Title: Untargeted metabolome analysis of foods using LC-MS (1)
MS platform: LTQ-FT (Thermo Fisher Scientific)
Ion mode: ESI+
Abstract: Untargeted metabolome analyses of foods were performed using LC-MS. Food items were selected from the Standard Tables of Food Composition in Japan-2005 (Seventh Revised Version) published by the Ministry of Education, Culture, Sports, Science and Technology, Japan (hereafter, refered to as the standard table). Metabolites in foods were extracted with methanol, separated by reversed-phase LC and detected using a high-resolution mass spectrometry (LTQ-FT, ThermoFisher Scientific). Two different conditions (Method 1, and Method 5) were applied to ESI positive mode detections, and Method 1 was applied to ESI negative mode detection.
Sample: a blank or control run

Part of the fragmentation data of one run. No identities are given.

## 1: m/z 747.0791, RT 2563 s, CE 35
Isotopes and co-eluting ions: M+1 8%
very strong, over 70%: 738.3729
strong, 30 to 70%: 729.9106, 728.9694, 724.7371, 704.7149
medium, 10 to 30%: 703.9946, 445.0237, 485.3560

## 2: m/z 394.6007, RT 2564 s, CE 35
very strong, over 70%: 376.3561, 377.2657
strong, 30 to 70%: 352.9218, 290.1707
medium, 10 to 30%: 200.9818, 339.2173, 390.0751, 349.2907, 331.1494, 175.1245

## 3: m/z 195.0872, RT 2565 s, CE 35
very strong, over 70%: 138.0755
medium, 10 to 30%: 153.8739
weak, up to 10%: 177.1203, 88.9563, 133.0551

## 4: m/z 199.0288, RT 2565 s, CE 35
very strong, over 70%: 157.9415
medium, 10 to 30%: 97.0291, 94.8765
weak, up to 10%: 110.8848, 82.9656, 69.0037, 170.9808, 80.9840, 93.0366, 71.9148

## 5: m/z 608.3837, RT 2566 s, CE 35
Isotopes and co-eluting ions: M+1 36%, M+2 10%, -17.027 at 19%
very strong, over 70%: 592.2811, 591.2327
weak, up to 10%: 452.1514, 574.3953, 283.1032, 220.8177, 486.4037, 600.8032, 353.1493, 440.7886

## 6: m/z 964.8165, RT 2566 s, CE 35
very strong, over 70%: 902.4192
strong, 30 to 70%: 918.9486, 938.0783
medium, 10 to 30%: 788.5084

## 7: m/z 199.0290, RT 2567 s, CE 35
very strong, over 70%: 157.9824
medium, 10 to 30%: 96.9226, 180.8987, 92.9988, 94.8814
weak, up to 10%: 83.0221, 121.0408, 110.8492, 155.0880, 107.0089

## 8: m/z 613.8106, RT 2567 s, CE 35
very strong, over 70%: 604.9319
strong, 30 to 70%: 210.9673
medium, 10 to 30%: 483.1156

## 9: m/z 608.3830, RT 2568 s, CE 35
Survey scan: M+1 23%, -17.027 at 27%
very strong, over 70%: 591.3251
strong, 30 to 70%: 592.3238
weak, up to 10%: 582.1539, 574.1367, 398.1769, 547.1687

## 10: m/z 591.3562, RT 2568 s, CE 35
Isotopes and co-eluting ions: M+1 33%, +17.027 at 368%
very strong, over 70%: 511.2099
strong, 30 to 70%: 459.1904
medium, 10 to 30%: 563.5252, 503.4019, 481.5684, 529.1072, 543.3234, 405.3499, 467.3527, 547.5309

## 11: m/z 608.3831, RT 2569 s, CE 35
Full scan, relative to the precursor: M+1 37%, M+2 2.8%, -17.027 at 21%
very strong, over 70%: 592.3983
strong, 30 to 70%: 591.2873
weak, up to 10%: 504.3798, 441.5292, 548.2000, 397.3630, 372.2878, 353.1614, 564.9766

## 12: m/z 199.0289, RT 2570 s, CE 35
very strong, over 70%: 157.9691
medium, 10 to 30%: 181.0650, 97.0310, 110.8951
weak, up to 10%: 121.0488, 163.1087, 113.9051, 80.9013, 128.1366, 122.0481

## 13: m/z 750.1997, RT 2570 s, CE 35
very strong, over 70%: 705.2202
strong, 30 to 70%: 388.2979, 665.7990, 607.9606
medium, 10 to 30%: 453.3067, 707.3338, 711.7188

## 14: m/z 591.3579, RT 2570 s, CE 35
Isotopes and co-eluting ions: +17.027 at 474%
very strong, over 70%: 547.3785
strong, 30 to 70%: 572.8467, 529.4652, 283.1332, 503.3649
medium, 10 to 30%: 549.2941, 221.1707, 507.0946, 435.1245, 223.2176

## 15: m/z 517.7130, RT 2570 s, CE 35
very strong, over 70%: 487.4587, 503.0397
strong, 30 to 70%: 431.3652, 382.3253, 498.8149, 279.0409

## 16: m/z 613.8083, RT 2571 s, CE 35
very strong, over 70%: 578.1611, 596.2375
strong, 30 to 70%: 453.3439, 524.2339, 595.1635
medium, 10 to 30%: 313.3481, 426.9368, 355.2399, 204.0476

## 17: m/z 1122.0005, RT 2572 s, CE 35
very strong, over 70%: 990.1097
medium, 10 to 30%: 878.0712, 778.2135, 890.0660, 891.0492, 991.0380
weak, up to 10%: 790.1090, 858.3685, 738.1511, 878.9214

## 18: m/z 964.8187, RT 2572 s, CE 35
very strong, over 70%: 951.2039
medium, 10 to 30%: 544.0070, 944.3878

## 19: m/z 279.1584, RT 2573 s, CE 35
very strong, over 70%: 204.8650
medium, 10 to 30%: 148.9715, 166.9058
weak, up to 10%: 261.1209, 277.1310

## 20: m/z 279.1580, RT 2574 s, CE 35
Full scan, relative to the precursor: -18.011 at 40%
very strong, over 70%: 204.7602
medium, 10 to 30%: 166.8905, 261.1810, 148.9565

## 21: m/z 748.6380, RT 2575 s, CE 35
very strong, over 70%: 616.0678

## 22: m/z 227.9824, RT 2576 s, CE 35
very strong, over 70%: 186.9019
weak, up to 10%: 185.0466, 210.2096

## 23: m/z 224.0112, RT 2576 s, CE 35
very strong, over 70%: 182.9104
strong, 30 to 70%: 207.1742
weak, up to 10%: 200.9146, 224.0149, 206.1687

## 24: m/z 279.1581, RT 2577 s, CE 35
very strong, over 70%: 205.0254
strong, 30 to 70%: 166.9439, 148.9370
medium, 10 to 30%: 261.0901
weak, up to 10%: 236.9764, 95.0201, 181.0181, 238.0418, 153.1847, 259.1663

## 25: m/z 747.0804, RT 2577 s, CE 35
very strong, over 70%: 713.6845, 624.5656, 695.4000, 459.9758, 709.4153
strong, 30 to 70%: 702.9184, 717.5359
medium, 10 to 30%: 679.8749

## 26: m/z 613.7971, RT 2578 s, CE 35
very strong, over 70%: 599.0779
strong, 30 to 70%: 507.7573
medium, 10 to 30%: 464.8904, 408.4614, 593.9767

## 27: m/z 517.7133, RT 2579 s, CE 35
very strong, over 70%: 428.2052
strong, 30 to 70%: 367.3138, 393.1060, 249.1683

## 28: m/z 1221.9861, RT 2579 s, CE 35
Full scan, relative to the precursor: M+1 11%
very strong, over 70%: 1090.0890
strong, 30 to 70%: 990.2053
medium, 10 to 30%: 978.0892, 889.9797, 878.3275, 1091.1115, 877.6959, 764.7751, 758.1209
weak, up to 10%: 666.3167

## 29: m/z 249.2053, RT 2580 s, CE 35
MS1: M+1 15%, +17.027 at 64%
very strong, over 70%: 172.9333
medium, 10 to 30%: 114.8996, 231.1509
weak, up to 10%: 175.0556, 203.0788, 213.1156

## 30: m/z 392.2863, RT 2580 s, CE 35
very strong, over 70%: 148.9846
strong, 30 to 70%: 167.1243, 279.0919, 279.9832, 150.0409
medium, 10 to 30%: 347.3949, 260.9594, 261.7982, 230.2804, 375.2301

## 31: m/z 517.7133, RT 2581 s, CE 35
very strong, over 70%: 500.0099
strong, 30 to 70%: 499.0312, 473.1152, 290.7440
medium, 10 to 30%: 497.2515, 497.8892, 383.0983, 182.8487

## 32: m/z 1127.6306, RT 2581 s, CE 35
very strong, over 70%: 1120.1909
strong, 30 to 70%: 1108.4381
medium, 10 to 30%: 981.0012

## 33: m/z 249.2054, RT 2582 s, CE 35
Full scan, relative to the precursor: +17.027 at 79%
very strong, over 70%: 172.8495
medium, 10 to 30%: 231.1366, 174.8915
weak, up to 10%: 116.9397, 100.8969, 202.9300, 192.9306

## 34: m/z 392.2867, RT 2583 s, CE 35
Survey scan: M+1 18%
very strong, over 70%: 149.0192
strong, 30 to 70%: 280.0263, 279.3060, 149.9610, 166.8294
medium, 10 to 30%: 167.9164, 261.3242, 384.3116, 361.3361, 350.9404

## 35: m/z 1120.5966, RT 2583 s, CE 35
very strong, over 70%: 990.2908, 652.4572
strong, 30 to 70%: 1016.1720, 606.3455

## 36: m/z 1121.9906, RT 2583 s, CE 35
very strong, over 70%: 990.0714
medium, 10 to 30%: 878.0381, 889.9685, 779.0501
weak, up to 10%: 778.1686, 890.5829, 991.1475, 765.8405, 790.0924, 678.2412

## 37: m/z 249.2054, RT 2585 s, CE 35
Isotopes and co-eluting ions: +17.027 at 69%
very strong, over 70%: 173.0212
medium, 10 to 30%: 231.2721
weak, up to 10%: 115.0430, 174.8199, 203.1661, 136.9394, 100.9746, 117.0541

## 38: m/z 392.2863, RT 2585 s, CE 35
very strong, over 70%: 148.9422
strong, 30 to 70%: 279.9135, 149.8962, 166.9967
medium, 10 to 30%: 278.7235, 168.0187, 261.7867
weak, up to 10%: 347.0839, 364.9242, 357.4427

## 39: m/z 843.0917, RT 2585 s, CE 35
very strong, over 70%: 824.5864, 823.5737, 833.9392
medium, 10 to 30%: 723.4324

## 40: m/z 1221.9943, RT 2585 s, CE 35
very strong, over 70%: 989.9761
strong, 30 to 70%: 1090.0400
medium, 10 to 30%: 865.9695, 878.1205, 1070.0300
weak, up to 10%: 978.0685, 767.2437, 879.2648, 540.6387, 958.1975

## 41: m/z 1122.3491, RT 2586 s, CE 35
very strong, over 70%: 990.0253
medium, 10 to 30%: 890.2836, 991.2430, 778.1754, 1105.6394, 878.1500, 857.9050, 791.3469, 555.2148, 653.7427

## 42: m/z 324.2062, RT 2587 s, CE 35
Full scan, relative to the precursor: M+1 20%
very strong, over 70%: 268.1772

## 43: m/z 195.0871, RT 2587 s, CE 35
very strong, over 70%: 138.0148
weak, up to 10%: 153.8242, 177.1174

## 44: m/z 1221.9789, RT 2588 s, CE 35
very strong, over 70%: 1090.1879
strong, 30 to 70%: 978.1870, 990.0006, 878.1362
medium, 10 to 30%: 991.1041, 767.1639, 890.0824, 1091.1053
weak, up to 10%: 1069.9875, 985.6171

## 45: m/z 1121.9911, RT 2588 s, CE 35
very strong, over 70%: 989.9642
medium, 10 to 30%: 878.1031, 889.7627, 991.0995, 879.1123, 890.3811
weak, up to 10%: 778.1462, 789.8807, 678.1921, 966.1503

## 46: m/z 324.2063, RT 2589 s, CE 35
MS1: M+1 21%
very strong, over 70%: 268.1924

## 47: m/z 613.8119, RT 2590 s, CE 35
very strong, over 70%: 596.0886, 464.2968
strong, 30 to 70%: 600.8151, 371.4539
medium, 10 to 30%: 585.5862, 541.6628, 372.1426
weak, up to 10%: 516.8638, 578.7910

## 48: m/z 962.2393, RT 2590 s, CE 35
very strong, over 70%: 912.7108, 907.6326
strong, 30 to 70%: 926.5384
medium, 10 to 30%: 939.2076, 844.4981

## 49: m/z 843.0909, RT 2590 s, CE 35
very strong, over 70%: 807.7010, 825.4186
strong, 30 to 70%: 706.8985
medium, 10 to 30%: 823.0939, 486.9152, 789.0175

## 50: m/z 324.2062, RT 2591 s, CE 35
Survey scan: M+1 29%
very strong, over 70%: 268.1493

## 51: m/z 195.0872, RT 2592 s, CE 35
very strong, over 70%: 137.9635
weak, up to 10%: 133.0762, 150.8353, 177.0952

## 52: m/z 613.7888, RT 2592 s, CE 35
very strong, over 70%: 570.9265, 515.2232
strong, 30 to 70%: 327.3900, 594.8622, 560.7370

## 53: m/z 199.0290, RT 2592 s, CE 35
very strong, over 70%: 158.0083
medium, 10 to 30%: 106.9079, 96.9081
weak, up to 10%: 121.0476, 109.0226, 124.9633, 110.9757, 81.0059, 92.9931, 73.8986

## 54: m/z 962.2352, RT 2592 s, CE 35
very strong, over 70%: 942.0235, 577.6117

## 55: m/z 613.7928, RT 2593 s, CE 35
very strong, over 70%: 604.5401
strong, 30 to 70%: 570.9512, 605.6900, 568.1745, 541.7678
medium, 10 to 30%: 555.1430, 596.6967, 203.2505, 570.2859, 415.1595

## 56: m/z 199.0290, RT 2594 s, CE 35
very strong, over 70%: 158.0101
strong, 30 to 70%: 181.1571
medium, 10 to 30%: 120.9795, 82.9974, 106.9015, 96.9595, 80.9506
weak, up to 10%: 163.1433, 128.0914, 95.0071

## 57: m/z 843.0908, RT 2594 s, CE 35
very strong, over 70%: 588.9118, 785.2531
strong, 30 to 70%: 482.0472
medium, 10 to 30%: 806.7922, 405.8361

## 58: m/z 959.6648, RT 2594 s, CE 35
very strong, over 70%: 633.0378, 870.0914, 714.8478, 879.5104, 931.8408
strong, 30 to 70%: 941.9481, 930.6356
medium, 10 to 30%: 913.0476, 950.9850

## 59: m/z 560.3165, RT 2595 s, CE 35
very strong, over 70%: 542.1769
strong, 30 to 70%: 513.5593, 327.3678, 550.9632
medium, 10 to 30%: 480.1356, 501.6927, 370.6989, 518.5283, 544.7935

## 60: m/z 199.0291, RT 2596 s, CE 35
very strong, over 70%: 157.9068
medium, 10 to 30%: 96.8804, 110.9806, 121.0721, 180.7904, 82.8976
weak, up to 10%: 80.9354, 107.0077, 127.8985, 171.1798

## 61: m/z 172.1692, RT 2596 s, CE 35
very strong, over 70%: 130.9139
strong, 30 to 70%: 154.0925
medium, 10 to 30%: 155.0230
weak, up to 10%: 148.8367, 126.0626

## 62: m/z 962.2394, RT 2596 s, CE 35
very strong, over 70%: 943.3525
medium, 10 to 30%: 953.1862, 690.9623, 881.9467

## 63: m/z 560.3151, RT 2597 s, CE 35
very strong, over 70%: 500.4194, 514.0558, 524.0596, 483.1348
strong, 30 to 70%: 446.0526, 515.0499, 543.1987
medium, 10 to 30%: 228.9939

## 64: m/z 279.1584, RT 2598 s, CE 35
very strong, over 70%: 204.8476
medium, 10 to 30%: 167.0141, 148.8974
weak, up to 10%: 121.1351, 208.2271, 261.2321, 84.9581

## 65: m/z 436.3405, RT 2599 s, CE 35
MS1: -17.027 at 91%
very strong, over 70%: 390.9740
weak, up to 10%: 400.7929, 279.0437, 418.6501, 354.7999, 395.8699, 394.3023

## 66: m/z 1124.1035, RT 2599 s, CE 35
very strong, over 70%: 891.0428, 667.1154

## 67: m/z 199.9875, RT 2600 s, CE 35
very strong, over 70%: 158.9129
weak, up to 10%: 182.0508

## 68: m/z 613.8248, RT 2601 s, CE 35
very strong, over 70%: 594.9028
strong, 30 to 70%: 376.2426, 600.4630, 595.6536, 569.2933, 489.7817, 512.2773, 533.7430
medium, 10 to 30%: 568.0356, 578.2288

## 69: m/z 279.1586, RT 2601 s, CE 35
very strong, over 70%: 204.9630
medium, 10 to 30%: 261.1142, 148.9931
weak, up to 10%: 167.0177, 261.7158, 233.0028, 238.1695

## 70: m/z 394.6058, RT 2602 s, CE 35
very strong, over 70%: 150.0684, 348.2201
strong, 30 to 70%: 339.2198, 376.7909, 359.2303, 331.2797, 263.1172, 287.1372, 367.0483, 236.9825

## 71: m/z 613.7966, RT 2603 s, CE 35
very strong, over 70%: 595.0580, 593.9709, 588.8118
strong, 30 to 70%: 539.7745, 605.0351, 596.9210
medium, 10 to 30%: 546.0206, 568.2531, 525.9258, 551.0280

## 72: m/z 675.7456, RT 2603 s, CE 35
very strong, over 70%: 620.3000, 614.8546
strong, 30 to 70%: 258.2065, 634.8610, 246.9081

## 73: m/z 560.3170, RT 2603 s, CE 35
very strong, over 70%: 298.0742
strong, 30 to 70%: 477.3088, 514.1362

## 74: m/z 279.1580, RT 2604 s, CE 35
very strong, over 70%: 204.8231
medium, 10 to 30%: 261.0566
weak, up to 10%: 149.0004, 259.1072, 166.9847, 251.2026

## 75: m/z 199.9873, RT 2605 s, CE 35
very strong, over 70%: 158.8601

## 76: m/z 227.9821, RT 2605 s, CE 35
very strong, over 70%: 186.9422
medium, 10 to 30%: 210.0934
weak, up to 10%: 181.1983, 191.9390

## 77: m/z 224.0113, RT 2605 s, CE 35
very strong, over 70%: 182.9003
strong, 30 to 70%: 207.1816
weak, up to 10%: 206.1861, 193.1497, 166.0595

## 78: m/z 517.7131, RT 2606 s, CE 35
very strong, over 70%: 508.2176
strong, 30 to 70%: 392.9413, 217.1792, 483.7966

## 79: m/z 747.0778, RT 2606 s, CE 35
very strong, over 70%: 703.5681, 660.0405
strong, 30 to 70%: 580.5701, 686.7958
medium, 10 to 30%: 710.8721, 643.7364

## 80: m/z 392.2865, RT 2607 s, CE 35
very strong, over 70%: 149.0022
strong, 30 to 70%: 278.9488
medium, 10 to 30%: 261.1088, 166.8014, 280.0286, 351.2999, 328.7315, 375.2093, 334.2371, 150.0781

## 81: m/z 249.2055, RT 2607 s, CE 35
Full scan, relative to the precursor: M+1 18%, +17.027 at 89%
very strong, over 70%: 172.9005
medium, 10 to 30%: 114.9299, 230.9731
weak, up to 10%: 116.9818, 174.8735, 229.0749, 202.9810, 221.1253

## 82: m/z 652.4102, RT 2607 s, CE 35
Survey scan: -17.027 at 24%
very strong, over 70%: 635.2504
weak, up to 10%: 440.9830, 309.0333, 397.2712, 644.3351, 371.3783

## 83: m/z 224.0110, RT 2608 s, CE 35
very strong, over 70%: 182.9639
strong, 30 to 70%: 206.9698
medium, 10 to 30%: 200.9053
weak, up to 10%: 207.9780, 210.0973

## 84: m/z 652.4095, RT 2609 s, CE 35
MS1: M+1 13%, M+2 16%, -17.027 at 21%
very strong, over 70%: 635.5037
medium, 10 to 30%: 634.8553
weak, up to 10%: 547.2247, 529.5480

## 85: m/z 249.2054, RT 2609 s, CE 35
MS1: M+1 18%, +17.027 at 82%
very strong, over 70%: 172.8792
medium, 10 to 30%: 231.0324, 116.8976
weak, up to 10%: 191.1525, 207.8470, 202.8636

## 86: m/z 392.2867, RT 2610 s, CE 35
very strong, over 70%: 148.9279
strong, 30 to 70%: 149.9498, 279.1541
medium, 10 to 30%: 280.0699, 374.3922, 311.0530, 259.9210
weak, up to 10%: 334.1822, 351.0063, 135.0873

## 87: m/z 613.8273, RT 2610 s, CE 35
very strong, over 70%: 509.6037
strong, 30 to 70%: 604.4705, 596.5581, 564.0178, 585.3630, 595.7274
medium, 10 to 30%: 552.8898, 488.3736, 252.1794
weak, up to 10%: 595.0620

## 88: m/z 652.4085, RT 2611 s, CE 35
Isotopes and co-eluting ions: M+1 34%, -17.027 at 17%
very strong, over 70%: 635.3008
weak, up to 10%: 327.4072, 352.9896, 547.4288

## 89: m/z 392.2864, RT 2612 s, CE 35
very strong, over 70%: 148.9944
strong, 30 to 70%: 280.0165, 279.0341, 374.2528, 149.9986
medium, 10 to 30%: 261.7234, 166.9281, 375.3364, 342.7307
weak, up to 10%: 350.7108

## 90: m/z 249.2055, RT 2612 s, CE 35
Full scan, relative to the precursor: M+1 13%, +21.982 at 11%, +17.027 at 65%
very strong, over 70%: 172.9990
medium, 10 to 30%: 116.8843
weak, up to 10%: 174.9171, 231.1201, 100.9753, 221.0426, 190.8348

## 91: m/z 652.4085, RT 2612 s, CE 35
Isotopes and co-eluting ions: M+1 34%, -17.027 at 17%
very strong, over 70%: 636.3959
weak, up to 10%: 635.7300, 400.1904, 310.0310, 617.8786, 264.9413

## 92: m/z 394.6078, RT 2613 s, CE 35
very strong, over 70%: 377.0358
strong, 30 to 70%: 293.0435, 376.1294, 352.9670, 327.2775
medium, 10 to 30%: 339.3783, 335.0657, 349.3111, 347.8860, 149.8970

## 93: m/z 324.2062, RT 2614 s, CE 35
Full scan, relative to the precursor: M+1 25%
very strong, over 70%: 268.1451

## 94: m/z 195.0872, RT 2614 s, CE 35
very strong, over 70%: 138.0040
weak, up to 10%: 177.0575, 153.9415, 132.8971, 151.1492, 88.9699, 110.0723

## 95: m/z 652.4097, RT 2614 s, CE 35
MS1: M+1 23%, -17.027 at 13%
very strong, over 70%: 636.3192
weak, up to 10%: 635.3184, 618.1491, 645.1160, 354.0531, 608.2968, 636.9412, 585.1373

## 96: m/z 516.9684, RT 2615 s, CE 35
very strong, over 70%: 499.1166
strong, 30 to 70%: 469.0674, 451.2681, 410.0311
medium, 10 to 30%: 481.0685

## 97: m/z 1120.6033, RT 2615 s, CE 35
very strong, over 70%: 1117.2092
strong, 30 to 70%: 362.4449

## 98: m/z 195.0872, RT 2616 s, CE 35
very strong, over 70%: 137.9858
weak, up to 10%: 177.1720, 154.0010, 150.9450, 132.9751, 88.9679

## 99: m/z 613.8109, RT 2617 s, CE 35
very strong, over 70%: 596.1859
strong, 30 to 70%: 578.3124
medium, 10 to 30%: 431.1388, 590.6926, 595.1420, 501.4232

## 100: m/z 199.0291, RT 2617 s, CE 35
very strong, over 70%: 157.9290
medium, 10 to 30%: 181.0668, 83.0240, 96.9131
weak, up to 10%: 121.0607, 111.0479, 94.9206, 100.0840, 107.0833, 163.1058

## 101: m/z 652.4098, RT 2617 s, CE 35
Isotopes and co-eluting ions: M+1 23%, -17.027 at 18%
very strong, over 70%: 636.4240
medium, 10 to 30%: 310.1290
weak, up to 10%: 634.9776, 563.1445, 568.0900, 592.3499, 507.2360, 522.9507

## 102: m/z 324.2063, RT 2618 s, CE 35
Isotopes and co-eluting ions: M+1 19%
very strong, over 70%: 268.1353

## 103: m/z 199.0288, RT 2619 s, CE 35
very strong, over 70%: 157.9737
medium, 10 to 30%: 181.0604, 97.0583, 111.0055, 82.9712
weak, up to 10%: 120.9995, 128.1112, 163.0520, 114.0813, 70.9014

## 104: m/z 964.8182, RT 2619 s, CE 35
very strong, over 70%: 854.4053, 929.8079
strong, 30 to 70%: 764.6494

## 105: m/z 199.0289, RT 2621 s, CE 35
very strong, over 70%: 157.9667
medium, 10 to 30%: 82.9730, 181.1026
weak, up to 10%: 124.0273, 96.9916, 163.1460, 111.1011, 181.9660, 121.1194, 109.0914

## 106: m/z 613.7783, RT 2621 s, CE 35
very strong, over 70%: 595.7000, 438.8370, 489.4809, 597.0005, 549.8616
strong, 30 to 70%: 585.4186, 451.0878, 484.7291, 577.0848, 487.2830

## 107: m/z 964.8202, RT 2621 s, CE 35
very strong, over 70%: 936.8034, 826.4219
strong, 30 to 70%: 472.3604, 911.4499, 521.0519, 928.5715
medium, 10 to 30%: 627.0244, 744.8954

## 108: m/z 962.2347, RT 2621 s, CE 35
very strong, over 70%: 936.1225
strong, 30 to 70%: 945.8032, 944.9879, 882.9805
medium, 10 to 30%: 939.4770, 867.3018

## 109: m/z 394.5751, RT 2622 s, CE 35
very strong, over 70%: 377.1564, 191.1477
strong, 30 to 70%: 277.3123, 366.4049, 294.1662, 358.2500
medium, 10 to 30%: 321.1354, 280.0057, 249.0510, 231.2073

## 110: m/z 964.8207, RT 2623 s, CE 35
very strong, over 70%: 918.4809
medium, 10 to 30%: 739.0826, 836.6616

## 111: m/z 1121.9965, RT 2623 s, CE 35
very strong, over 70%: 990.0161
medium, 10 to 30%: 767.0398, 890.2416, 667.1888, 778.1082, 878.3722, 555.2040
weak, up to 10%: 431.2492, 877.7552, 774.9700

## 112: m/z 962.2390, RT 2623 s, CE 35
very strong, over 70%: 939.7387
strong, 30 to 70%: 943.5449
medium, 10 to 30%: 831.6013, 841.7652

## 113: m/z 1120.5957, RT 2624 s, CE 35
very strong, over 70%: 890.2994
medium, 10 to 30%: 1084.5984, 857.8762, 993.2240, 1092.3022

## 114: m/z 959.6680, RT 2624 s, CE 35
very strong, over 70%: 935.0104
strong, 30 to 70%: 942.7520
medium, 10 to 30%: 709.0972, 661.4270

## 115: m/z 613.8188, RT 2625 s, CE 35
very strong, over 70%: 567.5401
strong, 30 to 70%: 551.7226

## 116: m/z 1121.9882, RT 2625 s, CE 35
very strong, over 70%: 990.0093
strong, 30 to 70%: 878.0651
medium, 10 to 30%: 890.0720, 991.1742, 665.9297, 777.9712
weak, up to 10%: 878.8937, 779.0873, 790.2189, 858.1107

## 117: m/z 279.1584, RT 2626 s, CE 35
very strong, over 70%: 204.8381
medium, 10 to 30%: 148.9854, 261.0205
weak, up to 10%: 191.0673, 223.2194, 175.0542, 165.9489

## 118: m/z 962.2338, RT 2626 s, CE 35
very strong, over 70%: 950.9931
strong, 30 to 70%: 700.9620, 935.8602, 699.9980
